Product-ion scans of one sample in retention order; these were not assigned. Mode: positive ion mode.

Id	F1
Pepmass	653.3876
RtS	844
# mass/charge|Rel. Int.
97.0648|2
119.0017|2
164.9819|2
169.9765|2
177.0847|3
194.9382|2
222.0845|2
239.9901|2
315.1738|3
360.0327|2
375.1567|2
444.9946|2
580.5133|2
653.3896|100
END

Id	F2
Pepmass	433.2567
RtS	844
# mass/charge|Rel. Int.
80.9486|11
131.0004|5
140.9588|5
158.1135|7
158.9959|8
295.9160|8
298.9107|5
337.1753|6
372.9799|7
377.1460|6
406.7942|7
430.3853|7
431.3898|6
433.2570|100
END

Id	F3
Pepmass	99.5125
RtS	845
# mass/charge|Rel. Int.
78.9985|13
88.0047|32
89.0015|10
97.0095|100
98.0089|8
END

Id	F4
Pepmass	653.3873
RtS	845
# mass/charge|Rel. Int.
121.1055|2
149.0448|2
165.1100|2
184.0676|2
197.0785|3
209.0802|3
221.1537|3
227.0926|3
242.8436|2
348.9643|3
355.1735|2
356.0677|2
433.2148|3
653.3909|100
END

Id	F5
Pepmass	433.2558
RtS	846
# mass/charge|Rel. Int.
80.9467|17
81.0686|12
105.0589|12
109.0656|13
165.0907|34
166.1009|15
205.0358|13
259.0150|12
336.1580|12
341.0912|12
369.8302|15
386.2446|13
431.3874|17
433.2598|100
END

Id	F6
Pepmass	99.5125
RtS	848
# mass/charge|Rel. Int.
79.0000|17
79.9951|8
88.0051|76
89.0021|15
97.0101|100
98.0079|54
END

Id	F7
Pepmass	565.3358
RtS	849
# mass/charge|Rel. Int.
209.2293|2
211.0989|2
279.1907|2
282.2778|14
284.2907|2
299.3021|2
309.3306|5
310.3122|11
311.3164|4
327.3345|6
329.1478|2
545.5287|2
563.3656|2
565.3354|100
END

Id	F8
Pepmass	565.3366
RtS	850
# mass/charge|Rel. Int.
97.0975|2
183.0612|2
219.8730|2
221.0747|2
243.0873|3
271.1094|2
282.2788|17
283.2840|6
287.1143|3
310.3113|33
311.3182|10
349.1728|2
453.2069|3
565.3366|100
END

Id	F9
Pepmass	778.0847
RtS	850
# mass/charge|Rel. Int.
123.0439|5
125.0029|8
146.9818|5
184.0741|100
185.0729|6
241.0905|6
355.0834|8
449.9592|10
597.4915|6
599.4933|7
693.9915|82
695.0003|8
736.0462|11
774.6445|6
END

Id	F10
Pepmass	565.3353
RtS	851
# mass/charge|Rel. Int.
80.9470|2
156.1140|2
176.8235|2
183.0997|2
190.9017|2
265.1756|2
281.2943|3
282.2808|7
283.2814|2
309.3282|4
310.3090|8
327.3378|3
504.1667|2
565.3351|100
END

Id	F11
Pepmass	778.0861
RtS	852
# mass/charge|Rel. Int.
125.0009|16
184.0746|100
243.9379|13
245.9370|7
297.9346|7
298.9179|6
561.9893|10
633.5261|7
693.9933|87
695.0071|14
736.0349|18
737.0643|8
775.5983|6
778.0879|9
END

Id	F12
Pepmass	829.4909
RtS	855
# mass/charge|Rel. Int.
125.0027|11
126.0087|9
146.9824|16
184.0732|76
185.0799|12
240.0699|9
255.1662|9
259.2541|9
291.9356|10
303.2234|9
576.3384|10
808.5718|16
809.5976|11
829.4902|100
END

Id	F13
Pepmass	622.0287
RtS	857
# mass/charge|Rel. Int.
184.0750|6
229.9220|4
246.9227|3
264.2672|4
287.9462|6
289.9417|5
331.9521|3
477.9725|6
540.0016|5
558.0198|4
604.5975|4
604.6205|4
619.4048|13
622.0280|100
END

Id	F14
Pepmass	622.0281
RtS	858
# mass/charge|Rel. Int.
227.9291|3
229.9220|4
236.2368|5
245.9415|4
264.2683|8
283.1178|3
331.9605|6
413.9718|4
415.9799|4
476.0005|3
540.0092|15
558.0211|4
619.3890|5
622.0280|100
END

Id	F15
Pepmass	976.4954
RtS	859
# mass/charge|Rel. Int.
146.9823|42
281.9843|10
305.9961|14
312.1484|11
378.7493|15
401.1655|11
419.2286|12
603.5329|14
625.5125|30
738.5063|11
767.5051|10
806.5764|23
808.5868|100
809.5834|39
END

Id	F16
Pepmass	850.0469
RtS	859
# mass/charge|Rel. Int.
184.0755|3
245.9353|4
246.9187|2
248.9157|2
319.9301|7
355.0682|2
543.9666|3
675.9825|4
676.9885|3
807.9326|4
807.9988|100
809.0068|15
809.9945|2
850.0396|17
END

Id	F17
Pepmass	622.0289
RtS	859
# mass/charge|Rel. Int.
123.0426|6
225.9322|6
227.9274|6
245.9320|5
267.9460|10
289.9432|11
455.9884|6
475.9879|7
477.9922|6
540.0088|12
541.0137|6
604.6155|6
619.4037|11
622.0280|100
END

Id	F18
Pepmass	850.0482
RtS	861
# mass/charge|Rel. Int.
175.9925|4
184.0747|12
227.9240|6
248.9175|8
258.9608|4
452.9317|4
543.9547|5
675.9810|8
677.0053|4
694.0081|5
807.9156|4
808.0010|100
809.0029|21
850.0419|11
END

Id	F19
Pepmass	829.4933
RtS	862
# mass/charge|Rel. Int.
125.0039|25
146.9816|47
184.0746|100
237.0670|10
238.0813|13
250.9042|16
415.1073|11
476.9579|10
495.7322|12
624.5027|11
645.4882|18
808.5677|17
810.6148|15
829.4954|84
END

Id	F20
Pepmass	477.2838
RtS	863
# mass/charge|Rel. Int.
82.9426|2
138.0652|2
140.8985|3
148.0537|2
155.0690|2
190.9049|6
193.0483|2
243.1034|2
301.0127|2
419.2395|3
420.2337|2
475.3518|3
475.4218|3
477.2825|100
END

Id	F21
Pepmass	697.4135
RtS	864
# mass/charge|Rel. Int.
137.9821|2
184.0707|3
188.0688|2
190.9025|13
206.8999|2
208.9077|3
267.1239|3
271.1555|4
315.1724|3
333.2079|4
334.2113|4
353.1602|3
425.2203|2
697.4133|100
END

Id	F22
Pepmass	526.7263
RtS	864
# mass/charge|Rel. Int.
132.9898|14
137.0608|18
139.0458|16
175.0402|14
188.9085|13
190.9041|100
193.0850|18
208.9163|25
223.0911|17
225.0475|15
250.1501|15
480.6967|17
523.3007|21
524.3322|24
END

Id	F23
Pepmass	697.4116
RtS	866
# mass/charge|Rel. Int.
161.1236|2
190.9025|6
196.8624|3
233.1900|2
256.1355|2
271.1536|4
361.7861|2
376.2119|2
408.8823|2
447.2223|2
650.9877|3
695.3923|3
695.4393|2
697.4148|100
END

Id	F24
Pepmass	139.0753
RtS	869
# mass/charge|Rel. Int.
78.9310|6
80.9493|34
81.9363|6
97.0710|10
116.9759|16
122.0817|6
126.9657|7
139.0777|100
END

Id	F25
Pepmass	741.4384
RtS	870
# mass/charge|Rel. Int.
80.9496|5
91.0538|3
164.0076|4
184.0742|19
185.0761|4
339.1957|3
491.2689|4
502.3344|3
599.5033|3
601.5244|11
602.5228|6
738.4954|9
739.5344|3
741.4399|100
END

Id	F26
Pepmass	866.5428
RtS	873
# mass/charge|Rel. Int.
146.9818|96
178.9054|20
184.0735|68
256.8332|17
603.5272|29
604.5449|21
605.5416|20
625.5192|98
626.4971|22
749.5065|33
806.5816|22
808.5815|48
809.5972|60
866.5366|100
END

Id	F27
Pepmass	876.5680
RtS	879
# mass/charge|Rel. Int.
146.9824|60
184.0769|12
286.9925|27
604.5303|9
625.5133|30
626.5223|22
750.5184|12
806.5688|14
808.5811|100
809.5863|60
810.5991|15
873.5132|32
874.5276|12
876.5751|18
END

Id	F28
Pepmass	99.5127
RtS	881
# mass/charge|Rel. Int.
79.0000|16
83.0657|3
83.9968|3
84.9961|3
88.0047|60
89.0028|8
93.0029|4
97.0096|100
98.0069|33
END

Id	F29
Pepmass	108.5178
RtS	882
# mass/charge|Rel. Int.
77.9983|9
79.9936|4
80.0219|4
88.0052|83
88.0480|6
89.9066|6
91.9356|8
97.0100|100
97.0693|4
97.9508|6
98.0078|39
106.0146|21
107.0142|27
END

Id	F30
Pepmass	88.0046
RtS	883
# mass/charge|Rel. Int.
76.9336|9
78.9988|8
79.9966|6
83.9963|7
84.9454|5
88.0045|100
END

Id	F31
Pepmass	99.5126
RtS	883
# mass/charge|Rel. Int.
78.9996|18
79.9967|3
83.9975|3
88.0045|64
89.0026|16
93.0020|2
97.0100|100
98.0075|33
END

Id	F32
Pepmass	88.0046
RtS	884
# mass/charge|Rel. Int.
76.9326|5
77.9400|5
77.9972|11
78.9983|16
86.0053|9
88.0044|100
END

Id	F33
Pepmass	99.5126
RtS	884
# mass/charge|Rel. Int.
78.9994|13
79.9980|5
83.9970|4
88.0047|63
89.0023|16
97.0099|100
98.0070|28
END

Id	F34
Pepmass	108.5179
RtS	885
# mass/charge|Rel. Int.
77.9976|12
83.9965|9
86.0623|7
87.0047|50
88.0052|38
91.0017|6
93.9569|5
95.0084|6
96.0103|22
97.0090|51
98.0131|100
101.0122|11
101.9168|5
106.0145|61
END

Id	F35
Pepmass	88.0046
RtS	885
# mass/charge|Rel. Int.
74.9961|11
76.9326|18
79.0003|33
83.9988|10
86.0062|18
88.0048|100
END

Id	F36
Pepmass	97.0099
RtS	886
# mass/charge|Rel. Int.
83.9968|31
85.0074|26
86.0073|31
87.0060|100
88.0052|53
91.9492|11
94.0127|30
97.0080|70
END

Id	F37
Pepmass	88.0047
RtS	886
# mass/charge|Rel. Int.
76.9328|18
77.9980|30
78.9986|29
82.9976|30
84.0004|23
84.9990|37
85.0229|23
88.0041|100
END

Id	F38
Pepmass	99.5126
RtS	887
# mass/charge|Rel. Int.
76.0171|2
77.9990|5
78.9996|12
79.9978|5
83.9956|3
85.0234|3
87.0045|26
88.0045|71
89.0018|19
90.9466|3
93.0020|3
96.0096|19
97.0101|100
98.0073|27
END

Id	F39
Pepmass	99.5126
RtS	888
# mass/charge|Rel. Int.
78.0008|4
78.9996|18
79.0200|5
83.9970|2
85.0232|2
87.0050|64
88.0044|45
88.0245|6
89.0024|11
90.9472|3
92.9994|4
96.0098|65
97.0099|100
98.0065|23
END

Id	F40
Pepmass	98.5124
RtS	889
# mass/charge|Rel. Int.
77.9994|16
78.9999|3
82.9965|6
85.0243|2
86.0064|5
87.0043|100
88.0051|10
88.0232|4
96.0096|72
97.0098|34
END

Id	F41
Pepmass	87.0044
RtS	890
# mass/charge|Rel. Int.
81.9972|16
83.9329|22
85.0239|31
87.0045|100
END

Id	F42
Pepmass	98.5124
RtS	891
# mass/charge|Rel. Int.
77.9992|15
78.9979|2
82.9959|3
86.0065|3
87.0044|100
88.0045|6
96.0098|88
97.0100|15
END

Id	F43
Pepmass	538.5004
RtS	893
# mass/charge|Rel. Int.
95.0090|11
247.9300|21
250.9356|17
321.9309|9
382.8097|8
413.9413|10
498.4909|100
499.0083|18
507.4961|62
508.0004|11
510.2232|11
519.0051|10
519.5041|15
526.9713|11
END

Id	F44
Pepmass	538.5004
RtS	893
# mass/charge|Rel. Int.
166.0306|8
395.4856|6
451.4982|8
480.4878|5
498.4918|70
498.6884|9
498.9887|11
507.4992|100
507.9991|13
510.0012|10
510.4959|6
516.5060|10
519.5121|8
527.5128|8
END

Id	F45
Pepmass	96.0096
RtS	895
# mass/charge|Rel. Int.
83.0387|10
84.0099|5
85.0092|13
86.0065|100
86.9978|19
96.0092|19
END

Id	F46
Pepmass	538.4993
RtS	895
# mass/charge|Rel. Int.
95.0104|9
229.9233|11
247.9312|13
302.8203|10
395.4834|12
413.9396|13
433.9435|13
451.4917|18
480.4924|12
489.4915|10
498.4925|100
498.9937|21
507.5013|90
508.0042|20
END

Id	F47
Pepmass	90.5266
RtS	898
# mass/charge|Rel. Int.
76.9322|2
77.9995|25
79.0181|5
81.9372|9
82.9972|8
86.0069|10
87.0045|100
88.0060|6
88.0233|12
END

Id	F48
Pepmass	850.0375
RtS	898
# mass/charge|Rel. Int.
175.9901|14
236.9572|12
299.9243|13
319.9369|18
409.9489|10
431.9533|11
451.9575|14
543.9646|9
563.9636|11
635.9692|12
675.9725|22
807.9982|100
808.9966|21
850.0457|80
END

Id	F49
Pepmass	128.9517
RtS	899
# mass/charge|Rel. Int.
84.0834|17
84.9401|24
88.9072|14
90.9060|16
90.9482|28
94.0132|13
97.0161|12
106.9442|10
111.0417|9
111.9764|11
113.9654|75
113.9982|10
126.9590|14
128.9505|100
END

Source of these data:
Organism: Homo sapiens
MS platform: maXis 4G
Preparation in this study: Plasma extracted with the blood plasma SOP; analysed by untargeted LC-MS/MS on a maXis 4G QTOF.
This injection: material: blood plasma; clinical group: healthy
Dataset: Nobel twin study blood plasma
Tags: blood, serum, twins, NAFLD, Cirrhosis
MassIVE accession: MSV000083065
